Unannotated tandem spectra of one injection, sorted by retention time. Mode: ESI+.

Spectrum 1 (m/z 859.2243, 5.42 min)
[136.061,83]  [137.064,4]  [348.070,100]  [349.073,12]  [410.027,5]
[540.035,7]  [859.229,5]

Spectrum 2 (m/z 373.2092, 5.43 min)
[102.066,14]  [118.068,14]  [120.080,20]  [121.064,49]  [122.065,9]
[124.080,13]  [131.069,11]  [133.086,100]  [142.087,11]  [144.077,71]
[146.095,10]  [166.091,35]  [177.112,59]  [188.103,10]  [217.134,12]
[219.148,13]  [221.139,19]  [222.141,15]

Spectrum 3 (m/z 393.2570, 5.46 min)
[102.066,7]  [122.062,5]  [133.085,45]  [134.088,5]  [144.076,28]
[159.092,10]  [166.090,20]  [177.112,21]  [188.071,8]  [188.103,9]
[216.102,9]  [221.139,6]  [233.128,5]  [299.213,23]  [299.715,7]
[362.730,5]  [391.194,6]  [393.260,100]

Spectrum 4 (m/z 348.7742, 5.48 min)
[100.111,100]  [101.114,7]  [114.090,32]  [128.106,27]  [142.086,25]
[156.101,19]  [185.165,12]  [199.180,10]  [213.161,13]  [227.177,14]
[230.198,5]  [241.190,3]  [244.213,6]  [326.245,7]  [340.260,12]
[343.282,20]  [344.284,4]  [348.778,15]

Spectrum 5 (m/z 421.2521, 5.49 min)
[112.087,1]  [126.102,1]  [133.086,1]  [149.023,2]  [159.092,3]
[188.071,5]  [205.097,3]  [253.167,1]  [254.158,1]  [272.176,2]
[298.693,2]  [318.182,1]  [328.216,18]  [328.718,7]  [391.731,2]
[400.247,1]  [419.226,3]  [421.256,100]

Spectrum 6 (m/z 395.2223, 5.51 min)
[102.066,5]  [112.086,6]  [124.080,7]  [133.085,65]  [144.076,42]
[159.091,8]  [166.090,25]  [177.112,31]  [188.071,11]  [188.103,18]
[221.140,7]  [299.213,24]  [299.715,14]  [300.205,9]  [362.728,6]
[392.254,100]  [392.755,60]  [393.255,30]

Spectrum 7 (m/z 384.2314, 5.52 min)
[100.111,4]  [102.066,25]  [119.085,12]  [124.080,14]  [133.085,41]
[134.027,100]  [135.029,5]  [142.087,5]  [146.093,5]  [147.080,25]
[155.099,11]  [165.999,5]  [173.042,9]  [177.113,11]  [185.165,5]
[213.160,7]  [326.244,6]  [348.778,6]

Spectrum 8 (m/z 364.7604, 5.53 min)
[100.111,94]  [101.114,7]  [114.090,27]  [118.067,100]  [128.106,26]
[134.027,71]  [142.086,24]  [156.102,18]  [173.042,24]  [217.138,9]
[227.177,10]  [230.198,7]  [231.152,18]  [259.147,8]  [343.280,20]
[354.276,8]  [357.298,39]  [364.765,21]

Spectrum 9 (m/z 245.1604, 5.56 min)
[98.060,33]  [103.052,15]  [115.053,20]  [117.069,18]  [120.080,74]
[123.004,32]  [128.061,40]  [129.068,74]  [130.071,19]  [146.059,16]
[153.066,18]  [154.073,25]  [155.060,18]  [157.064,100]  [173.059,24]
[180.098,14]  [201.056,13]  [234.108,13]

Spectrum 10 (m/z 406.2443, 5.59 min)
[102.066,45]  [111.072,6]  [124.080,33]  [131.070,5]  [133.085,100]
[134.089,6]  [146.093,11]  [155.099,28]  [168.108,5]  [177.112,37]
[199.125,8]  [221.139,6]

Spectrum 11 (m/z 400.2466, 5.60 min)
[109.075,2]  [126.102,1]  [129.101,2]  [147.079,3]  [157.064,2]
[159.092,6]  [168.113,2]  [188.071,7]  [196.109,2]  [205.098,3]
[213.134,3]  [242.163,1]  [251.170,4]  [253.167,2]  [307.211,29]
[307.712,8]  [308.214,2]  [400.251,100]

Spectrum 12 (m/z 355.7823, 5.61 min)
[100.111,100]  [101.114,6]  [114.091,9]  [128.106,32]  [129.109,3]
[142.086,6]  [156.101,27]  [199.180,16]  [213.170,4]  [213.196,3]
[227.175,11]  [230.198,6]  [241.191,6]  [340.270,4]  [354.276,13]
[355.787,10]

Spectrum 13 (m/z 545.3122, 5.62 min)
[99.043,7]  [111.044,5]  [133.085,63]  [155.069,5]  [175.096,5]
[177.113,18]  [195.123,9]  [213.159,7]  [221.139,6]  [239.148,9]
[243.122,7]  [283.174,6]  [287.150,7]  [326.244,100]  [327.246,20]
[331.177,6]  [478.223,6]  [542.388,5]

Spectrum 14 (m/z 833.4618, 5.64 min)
[127.057,5]  [133.085,12]  [157.066,5]  [166.016,5]  [250.144,8]
[390.152,6]  [407.180,5]  [408.189,5]  [413.261,6]  [414.245,8]
[421.254,5]  [424.207,22]  [425.202,6]  [828.477,5]  [828.508,5]
[829.423,5]  [830.440,22]  [833.468,100]

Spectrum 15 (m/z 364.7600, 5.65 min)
[100.111,78]  [114.091,22]  [118.067,100]  [119.071,7]  [128.106,21]
[130.065,7]  [142.085,27]  [143.116,7]  [150.056,9]  [156.102,14]
[217.137,26]  [227.175,8]  [244.213,10]  [245.133,10]  [250.141,7]
[340.261,11]  [357.297,42]  [358.299,8]

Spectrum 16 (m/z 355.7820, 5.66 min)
[100.111,100]  [101.114,6]  [114.090,16]  [128.106,30]  [131.128,3]
[142.086,14]  [156.102,24]  [185.164,5]  [199.180,14]  [227.177,12]
[241.191,6]  [244.213,7]  [340.260,11]  [343.281,3]  [354.276,13]
[355.786,13]

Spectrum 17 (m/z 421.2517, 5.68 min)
[159.092,3]  [188.071,4]  [205.097,2]  [215.107,3]  [232.133,3]
[250.144,11]  [251.148,1]  [272.175,2]  [274.071,1]  [328.216,17]
[328.718,6]  [329.219,1]  [390.156,2]  [391.731,2]  [406.196,2]
[407.182,5]  [413.740,1]  [421.256,100]

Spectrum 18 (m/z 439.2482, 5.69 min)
[124.079,9]  [125.070,6]  [133.085,100]  [134.090,8]  [144.076,63]
[155.099,10]  [166.090,49]  [177.112,38]  [188.102,30]  [199.125,9]
[210.115,12]  [221.139,19]  [232.132,6]  [350.228,6]  [379.246,12]
[391.249,6]  [391.748,9]  [405.243,7]

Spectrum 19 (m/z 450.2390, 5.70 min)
[102.066,7]  [104.051,3]  [124.080,7]  [133.086,14]  [144.077,8]
[155.099,4]  [157.065,3]  [166.091,5]  [177.112,7]  [217.133,3]
[245.129,4]  [302.150,16]  [303.153,3]  [439.251,3]  [447.236,6]
[447.737,3]  [448.227,4]  [450.243,100]

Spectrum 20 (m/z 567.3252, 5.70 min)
[131.070,10]  [133.085,100]  [170.059,13]  [177.112,38]  [195.122,10]
[221.139,12]  [239.149,14]  [327.203,10]  [371.227,9]  [378.166,12]
[379.241,11]  [385.245,9]  [421.256,87]  [421.758,30]  [422.259,13]
[500.240,9]  [564.248,19]  [565.250,10]

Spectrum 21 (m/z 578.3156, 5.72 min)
[133.085,34]  [157.064,15]  [170.081,12]  [172.074,12]  [177.115,10]
[186.058,14]  [261.130,14]  [283.141,14]  [301.150,28]  [408.740,10]
[421.256,24]  [421.756,21]  [437.231,12]  [558.259,11]  [574.811,10]
[575.317,9]  [576.267,100]  [578.321,20]

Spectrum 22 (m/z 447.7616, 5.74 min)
[102.066,46]  [104.051,4]  [111.071,5]  [120.080,6]  [124.080,35]
[131.069,5]  [133.085,100]  [134.089,6]  [146.093,22]  [155.098,18]
[168.107,5]  [177.112,44]  [199.124,8]  [221.141,8]  [265.163,3]
[302.151,10]  [425.192,6]  [429.160,4]

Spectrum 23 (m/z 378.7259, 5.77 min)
[95.060,2]  [100.075,1]  [112.086,3]  [115.086,3]  [159.092,5]
[170.093,3]  [188.071,9]  [195.149,2]  [205.097,3]  [220.143,7]
[229.148,21]  [233.164,3]  [256.167,2]  [285.690,38]  [286.191,11]
[286.692,2]  [300.203,4]  [378.730,100]

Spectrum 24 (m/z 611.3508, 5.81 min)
[95.048,6]  [111.043,7]  [131.069,5]  [133.085,100]  [134.090,5]
[155.071,6]  [175.096,9]  [177.113,43]  [195.123,9]  [221.138,10]
[239.149,14]  [243.123,9]  [283.175,10]  [287.149,7]  [327.202,10]
[331.175,6]  [371.230,7]  [611.353,22]

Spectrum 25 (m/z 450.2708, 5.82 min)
[104.052,51]  [119.048,19]  [120.079,20]  [128.106,19]  [131.047,20]
[133.085,88]  [155.070,19]  [159.092,22]  [188.088,24]  [229.085,23]
[232.134,20]  [250.143,26]  [305.079,22]  [411.154,18]  [429.159,20]
[430.154,19]  [447.173,100]  [448.175,39]

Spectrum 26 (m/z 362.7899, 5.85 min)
[100.111,100]  [101.114,7]  [114.091,4]  [128.106,41]  [129.109,3]
[131.128,3]  [156.101,27]  [157.105,4]  [199.181,14]  [213.196,4]
[227.177,6]  [241.191,9]  [244.213,6]  [354.277,12]  [357.297,8]
[362.794,11]

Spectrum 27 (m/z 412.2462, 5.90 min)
[134.026,15]  [157.064,100]  [158.070,16]  [188.070,15]  [215.106,22]
[216.110,15]  [232.133,38]  [233.137,11]  [250.144,54]  [251.146,12]
[321.227,53]  [321.728,21]  [374.158,10]  [392.174,12]  [408.184,30]
[409.196,29]  [410.199,15]  [412.251,30]

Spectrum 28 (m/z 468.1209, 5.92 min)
[95.049,10]  [99.043,11]  [111.043,13]  [128.061,5]  [129.069,15]
[131.069,10]  [133.085,68]  [134.025,9]  [137.059,5]  [155.070,7]
[155.100,6]  [157.064,100]  [158.068,14]  [177.113,21]  [188.070,7]
[260.075,28]  [261.075,5]  [379.243,5]

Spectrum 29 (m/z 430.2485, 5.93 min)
[109.075,1]  [120.047,2]  [159.092,4]  [188.071,4]  [205.097,2]
[228.116,1]  [251.147,1]  [253.166,1]  [256.111,1]  [272.167,1]
[273.138,2]  [281.172,2]  [337.213,16]  [337.714,6]  [338.215,2]
[358.226,1]  [426.195,2]  [430.253,100]

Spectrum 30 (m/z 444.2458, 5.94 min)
[150.091,6]  [159.091,5]  [188.071,7]  [205.097,5]  [305.214,25]
[305.715,7]  [329.216,8]  [368.731,4]  [389.739,4]  [398.253,100]
[398.755,46]  [399.257,12]  [422.255,93]  [422.757,43]  [423.257,16]
[423.757,4]  [444.250,15]

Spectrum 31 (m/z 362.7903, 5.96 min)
[100.111,100]  [101.114,7]  [114.090,4]  [128.106,19]  [156.101,13]
[199.180,5]  [227.176,7]  [244.210,4]  [354.276,10]  [357.296,5]
[362.794,10]

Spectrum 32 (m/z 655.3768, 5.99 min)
[95.048,8]  [131.070,16]  [133.085,100]  [144.075,8]  [147.078,11]
[155.070,11]  [157.064,21]  [177.112,53]  [197.110,11]  [221.139,14]
[233.093,29]  [239.151,10]  [278.087,11]  [327.199,10]  [331.175,8]
[407.181,11]  [425.191,11]  [651.344,7]

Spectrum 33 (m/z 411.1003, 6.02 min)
[128.061,4]  [129.069,16]  [134.026,7]  [157.064,100]  [158.068,11]

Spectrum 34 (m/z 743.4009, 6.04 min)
[113.059,2]  [131.069,2]  [133.085,20]  [175.097,2]  [177.112,8]
[221.139,2]  [283.177,1]  [287.148,1]  [305.158,2]  [399.262,2]
[437.237,2]  [481.263,1]  [732.409,4]  [732.912,2]  [740.396,4]
[740.921,4]  [741.424,4]  [743.403,100]

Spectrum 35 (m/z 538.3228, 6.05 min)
[102.066,13]  [124.080,25]  [133.085,100]  [134.027,13]  [146.093,15]
[155.098,21]  [177.112,60]  [199.125,15]  [221.138,15]  [243.152,9]
[250.144,12]  [374.159,27]  [390.153,18]  [392.170,22]  [399.261,67]
[399.762,31]  [525.190,27]  [536.265,15]

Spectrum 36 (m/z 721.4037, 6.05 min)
[95.048,5]  [113.059,6]  [131.070,8]  [133.085,100]  [134.089,8]
[155.070,7]  [175.096,6]  [177.112,38]  [195.122,4]  [221.138,9]
[239.149,8]  [265.165,4]  [283.175,8]  [287.149,6]  [327.202,8]
[331.176,5]  [371.227,6]  [415.254,5]

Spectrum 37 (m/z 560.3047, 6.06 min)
[102.066,21]  [117.090,4]  [124.080,25]  [131.069,6]  [133.085,100]
[134.089,5]  [144.076,4]  [146.093,12]  [155.099,21]  [168.106,5]
[175.096,4]  [177.112,47]  [178.117,3]  [199.126,18]  [221.139,22]
[243.151,7]  [265.164,7]  [560.309,35]

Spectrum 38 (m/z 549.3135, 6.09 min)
[133.085,22]  [144.077,6]  [166.089,4]  [177.112,9]  [221.138,4]
[269.117,7]  [305.156,4]  [393.204,3]  [437.234,5]  [525.286,5]
[545.201,7]  [545.285,9]  [545.620,14]  [545.951,8]  [546.195,4]
[547.293,100]  [547.352,3]  [547.627,81]

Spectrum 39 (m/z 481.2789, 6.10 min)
[131.070,7]  [133.085,100]  [151.096,7]  [155.069,9]  [177.112,39]
[195.123,12]  [202.180,13]  [221.140,8]  [239.149,9]  [283.174,9]
[287.147,7]  [327.200,9]  [371.228,10]  [415.255,9]  [477.272,17]
[477.777,23]  [478.277,8]  [481.281,9]

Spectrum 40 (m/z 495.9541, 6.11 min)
[113.059,7]  [131.070,5]  [133.085,100]  [155.070,6]  [175.097,6]
[177.112,40]  [195.123,9]  [221.139,10]  [239.150,10]  [283.176,10]
[287.148,5]  [327.201,8]  [371.227,7]  [415.254,7]  [459.280,5]
[491.836,6]  [492.338,5]  [495.960,17]

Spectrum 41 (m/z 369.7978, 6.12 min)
[100.111,100]  [101.114,7]  [119.085,6]  [128.107,13]  [147.080,15]
[156.101,11]  [213.196,5]  [241.191,7]  [368.292,6]  [369.802,8]

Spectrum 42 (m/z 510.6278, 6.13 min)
[95.048,5]  [99.043,4]  [111.043,4]  [113.059,6]  [131.069,6]
[133.085,100]  [134.089,7]  [155.070,5]  [175.096,5]  [177.112,41]
[195.123,8]  [221.139,9]  [239.149,8]  [283.175,6]  [327.201,6]
[371.227,5]  [415.253,5]  [459.279,5]

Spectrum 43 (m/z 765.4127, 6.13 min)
[113.059,5]  [131.070,7]  [133.085,100]  [134.089,6]  [155.070,5]
[175.096,7]  [177.112,45]  [195.122,4]  [221.138,9]  [239.149,5]
[283.175,6]  [287.150,5]  [327.200,6]  [331.176,5]  [371.227,6]
[419.227,5]  [762.933,5]  [765.415,76]

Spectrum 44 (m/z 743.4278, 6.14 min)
[131.069,9]  [133.085,100]  [155.070,7]  [175.098,7]  [177.112,38]
[178.115,5]  [221.139,11]  [239.150,8]  [243.120,5]  [265.166,6]
[283.176,6]  [327.201,7]  [335.748,10]  [336.249,6]  [371.225,6]
[404.252,7]  [472.349,5]  [503.309,5]

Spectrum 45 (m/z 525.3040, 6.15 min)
[95.048,5]  [111.043,6]  [113.059,8]  [131.069,6]  [133.085,100]
[134.089,6]  [157.086,5]  [175.097,5]  [177.112,41]  [195.123,8]
[199.096,5]  [221.139,10]  [239.149,6]  [283.175,6]  [327.201,5]
[371.228,5]  [415.254,5]  [525.302,11]

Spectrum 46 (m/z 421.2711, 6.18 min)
[104.052,21]  [105.033,19]  [123.043,10]  [133.031,25]  [149.023,27]
[150.058,94]  [157.064,15]  [229.086,66]  [230.089,13]  [232.133,13]
[250.143,18]  [271.133,81]  [272.136,18]  [311.213,18]  [404.253,100]
[404.756,9]  [419.242,9]  [421.275,10]

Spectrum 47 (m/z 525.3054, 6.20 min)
[113.058,5]  [131.069,6]  [133.085,100]  [134.089,7]  [155.069,5]
[155.098,5]  [175.097,6]  [177.112,41]  [195.122,5]  [221.139,10]
[239.148,8]  [265.165,5]  [283.175,7]  [327.202,6]  [371.229,9]
[415.253,6]  [459.279,5]  [525.310,18]

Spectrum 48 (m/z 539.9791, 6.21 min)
[111.043,5]  [113.058,5]  [131.070,7]  [133.085,100]  [134.089,6]
[155.070,5]  [155.098,6]  [175.097,6]  [177.112,41]  [195.123,6]
[221.138,11]  [239.149,6]  [265.164,4]  [283.175,7]  [327.201,7]
[371.227,6]  [415.255,5]  [539.985,16]

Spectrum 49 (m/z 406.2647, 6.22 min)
[100.111,4]  [102.066,6]  [124.079,4]  [133.085,10]  [144.077,2]
[159.092,4]  [177.111,3]  [188.071,4]  [205.098,2]  [239.170,3]
[304.718,2]  [313.229,21]  [313.730,8]  [376.746,3]  [397.757,5]
[398.257,2]  [404.252,4]  [406.269,100]

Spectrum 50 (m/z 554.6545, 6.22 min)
[99.043,4]  [113.059,6]  [131.070,7]  [133.085,100]  [134.089,6]
[155.069,5]  [155.098,5]  [175.096,6]  [177.112,46]  [195.122,6]
[221.139,10]  [239.149,7]  [283.176,9]  [307.058,8]  [327.202,7]
[371.228,6]  [415.253,4]  [554.651,9]

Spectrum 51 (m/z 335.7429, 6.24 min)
[112.086,15]  [117.068,36]  [119.084,11]  [121.038,17]  [129.069,15]
[129.101,14]  [136.061,25]  [139.049,100]  [143.084,37]  [147.079,17]
[147.112,24]  [157.064,22]  [171.149,30]  [185.164,15]  [199.144,12]
[213.159,12]  [260.197,26]  [319.156,16]

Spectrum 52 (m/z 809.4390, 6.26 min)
[95.047,9]  [113.059,8]  [131.071,11]  [133.086,100]  [134.089,6]
[175.097,14]  [177.112,55]  [221.139,11]  [239.149,9]  [265.167,9]
[309.190,7]  [327.201,6]  [371.229,10]  [375.201,5]  [415.253,7]
[419.228,7]  [806.960,6]  [809.443,56]

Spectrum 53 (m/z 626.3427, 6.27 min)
[102.066,20]  [124.080,13]  [131.069,7]  [133.085,100]  [134.089,5]
[146.093,9]  [155.098,29]  [157.064,5]  [175.096,6]  [177.112,56]
[199.125,14]  [221.138,29]  [243.152,7]  [265.165,13]  [339.171,7]
[576.644,6]  [576.978,6]  [626.345,13]

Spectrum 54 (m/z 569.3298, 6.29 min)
[131.070,7]  [133.085,100]  [134.089,8]  [155.098,5]  [175.096,6]
[177.112,41]  [195.123,6]  [221.138,12]  [239.149,5]  [265.165,5]
[283.175,6]  [326.244,6]  [327.202,7]  [371.228,5]  [415.251,5]
[459.280,5]  [503.304,5]  [569.331,13]

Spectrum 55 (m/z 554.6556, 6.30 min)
[113.059,6]  [131.070,7]  [133.085,100]  [134.089,8]  [155.098,7]
[157.085,6]  [175.097,5]  [177.112,39]  [221.138,11]  [239.148,5]
[265.166,4]  [283.176,8]  [327.201,9]  [371.228,5]  [415.253,5]
[459.280,5]  [503.304,5]  [554.657,8]

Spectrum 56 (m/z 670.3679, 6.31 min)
[102.066,12]  [117.091,4]  [124.080,10]  [133.085,79]  [144.077,8]
[146.092,9]  [155.098,15]  [166.090,8]  [175.096,5]  [177.112,46]
[188.104,5]  [199.126,8]  [221.139,17]  [232.130,4]  [243.153,5]
[265.166,9]  [667.894,5]  [670.374,100]

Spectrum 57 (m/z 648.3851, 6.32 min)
[102.066,16]  [117.089,8]  [124.080,22]  [131.071,7]  [133.085,100]
[134.088,6]  [142.091,6]  [146.093,13]  [155.098,18]  [177.112,48]
[199.126,19]  [221.138,30]  [243.152,5]  [265.166,16]  [326.244,6]
[605.993,6]  [606.665,5]  [646.263,5]

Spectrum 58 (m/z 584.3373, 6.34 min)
[102.067,4]  [131.069,7]  [133.085,100]  [134.088,5]  [155.098,6]
[175.096,7]  [177.113,49]  [178.115,4]  [221.138,10]  [239.149,8]
[265.165,5]  [283.176,5]  [327.201,8]  [371.228,5]  [415.255,5]
[459.279,5]  [503.308,4]  [584.345,13]

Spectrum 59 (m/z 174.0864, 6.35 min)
[98.983,18]  [101.002,15]  [103.052,29]  [105.044,13]  [106.065,18]
[115.053,14]  [116.005,15]  [117.068,18]  [118.064,13]  [127.053,19]
[128.061,100]  [128.104,9]  [129.068,47]  [131.049,10]  [132.098,9]
[155.061,38]  [156.062,13]  [157.064,22]

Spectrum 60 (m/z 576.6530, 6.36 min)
[131.070,10]  [133.085,100]  [147.080,8]  [155.099,8]  [175.096,10]
[177.112,38]  [195.122,8]  [199.125,11]  [221.140,8]  [239.146,9]
[243.152,7]  [287.148,9]  [305.157,8]  [332.658,10]  [371.223,8]
[415.251,9]  [569.319,10]  [576.644,32]

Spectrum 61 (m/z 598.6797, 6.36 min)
[113.059,5]  [131.070,7]  [133.085,100]  [134.089,5]  [155.099,8]
[175.097,7]  [177.112,55]  [178.116,5]  [221.138,14]  [239.148,6]
[243.122,5]  [265.164,6]  [283.176,5]  [311.125,5]  [327.201,7]
[371.227,8]  [459.281,5]  [598.684,9]

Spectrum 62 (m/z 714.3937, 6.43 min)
[102.067,14]  [124.080,20]  [133.085,100]  [134.089,10]  [146.094,12]
[147.080,11]  [155.099,24]  [175.097,8]  [177.112,60]  [190.119,7]
[199.126,24]  [221.138,28]  [243.152,12]  [265.164,11]  [271.133,12]
[401.118,8]  [430.146,19]  [714.399,54]

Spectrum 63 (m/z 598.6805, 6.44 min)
[124.080,8]  [131.071,8]  [133.086,100]  [134.088,7]  [144.078,9]
[147.081,13]  [160.043,13]  [175.097,7]  [177.112,56]  [178.116,9]
[221.137,9]  [265.165,10]  [271.134,12]  [311.126,92]  [312.129,15]
[352.178,20]  [503.304,7]  [596.311,10]

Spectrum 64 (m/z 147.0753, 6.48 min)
[95.051,12]  [96.993,16]  [103.053,100]  [104.049,14]  [104.061,18]
[107.049,38]  [108.019,14]  [108.051,13]  [115.067,14]  [116.908,21]
[117.069,37]  [118.066,21]  [128.061,27]  [131.048,33]  [132.056,59]
[133.061,19]  [134.015,16]  [134.916,36]

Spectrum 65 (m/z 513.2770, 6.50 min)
[102.066,30]  [124.080,32]  [133.085,100]  [144.076,53]  [146.093,24]
[155.099,25]  [166.090,45]  [168.107,12]  [177.112,62]  [188.103,43]
[199.125,21]  [210.117,24]  [221.139,26]  [232.129,18]  [243.151,12]
[254.142,11]  [265.164,10]  [513.282,52]

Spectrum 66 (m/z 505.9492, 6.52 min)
[102.066,32]  [111.071,4]  [117.090,4]  [124.080,32]  [131.070,5]
[133.085,100]  [134.089,7]  [146.093,22]  [155.099,48]  [168.106,11]
[175.097,4]  [177.112,66]  [178.115,4]  [199.125,28]  [221.138,35]
[243.151,17]  [265.164,13]  [309.192,4]

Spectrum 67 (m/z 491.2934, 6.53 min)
[102.067,11]  [124.080,9]  [133.085,26]  [146.092,6]  [155.098,9]
[177.112,18]  [199.126,6]  [221.140,5]  [250.090,3]  [441.182,4]
[442.183,3]  [459.192,17]  [460.194,14]  [461.196,4]  [471.165,5]
[487.183,15]  [488.191,12]  [489.185,100]

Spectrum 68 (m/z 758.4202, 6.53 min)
[102.066,10]  [124.080,8]  [131.070,8]  [133.085,100]  [146.090,8]
[155.099,17]  [163.056,7]  [175.094,8]  [177.112,32]  [221.139,24]
[265.163,8]  [295.147,7]  [295.183,21]  [353.221,8]  [390.153,6]
[449.193,12]  [489.181,13]  [758.425,27]

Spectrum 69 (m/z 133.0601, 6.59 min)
[102.046,19]  [103.053,100]  [104.061,17]  [105.043,40]  [105.069,59]
[106.073,31]  [114.968,6]  [115.053,84]  [120.079,9]  [128.059,7]
[130.060,16]  [131.052,9]

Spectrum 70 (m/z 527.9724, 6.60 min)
[102.067,15]  [124.080,35]  [133.085,100]  [144.075,20]  [146.092,26]
[155.097,18]  [166.090,16]  [168.106,16]  [177.112,67]  [188.102,22]
[199.125,29]  [210.117,17]  [221.139,34]  [232.127,15]  [259.070,22]
[276.158,14]  [508.207,56]  [509.211,18]

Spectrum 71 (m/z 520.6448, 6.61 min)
[102.067,55]  [124.081,45]  [131.069,11]  [133.085,100]  [134.090,17]
[145.074,11]  [146.092,15]  [155.099,42]  [168.107,19]  [177.112,80]
[199.126,34]  [221.139,57]  [243.153,23]  [250.144,11]  [280.173,12]
[349.203,24]  [479.185,12]  [503.114,17]

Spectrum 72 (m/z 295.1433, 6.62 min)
[97.991,4]  [98.983,100]  [104.051,20]  [105.068,5]  [115.053,5]
[118.066,6]  [119.085,9]  [129.069,10]  [130.065,11]  [131.073,17]
[133.031,20]  [144.081,5]  [146.095,11]  [147.080,9]  [150.056,7]
[155.060,5]  [221.093,5]  [277.155,5]

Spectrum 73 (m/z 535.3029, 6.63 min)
[102.066,36]  [111.072,6]  [124.080,40]  [131.070,6]  [133.085,100]
[134.089,10]  [144.075,4]  [146.094,27]  [155.098,45]  [168.107,12]
[175.096,4]  [177.112,69]  [178.116,5]  [199.125,34]  [221.139,43]
[243.151,23]  [265.165,18]  [287.180,4]

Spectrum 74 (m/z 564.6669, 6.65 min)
[102.066,28]  [111.072,5]  [117.090,6]  [124.080,33]  [133.085,100]
[144.076,6]  [146.093,22]  [155.098,41]  [166.090,7]  [168.107,10]
[177.112,64]  [199.125,23]  [210.117,5]  [221.138,36]  [232.128,6]
[243.152,19]  [265.165,16]  [309.190,6]

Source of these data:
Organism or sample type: Photorhabdus or Xenorhabdus
MS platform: impact
Preparation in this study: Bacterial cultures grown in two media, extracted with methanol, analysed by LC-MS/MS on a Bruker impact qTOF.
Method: Bruker impact qTOF LC-MS/MS
Material: bacterial culture extract
Extract: methanol
Data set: PhotoXeno Thai screen
Repository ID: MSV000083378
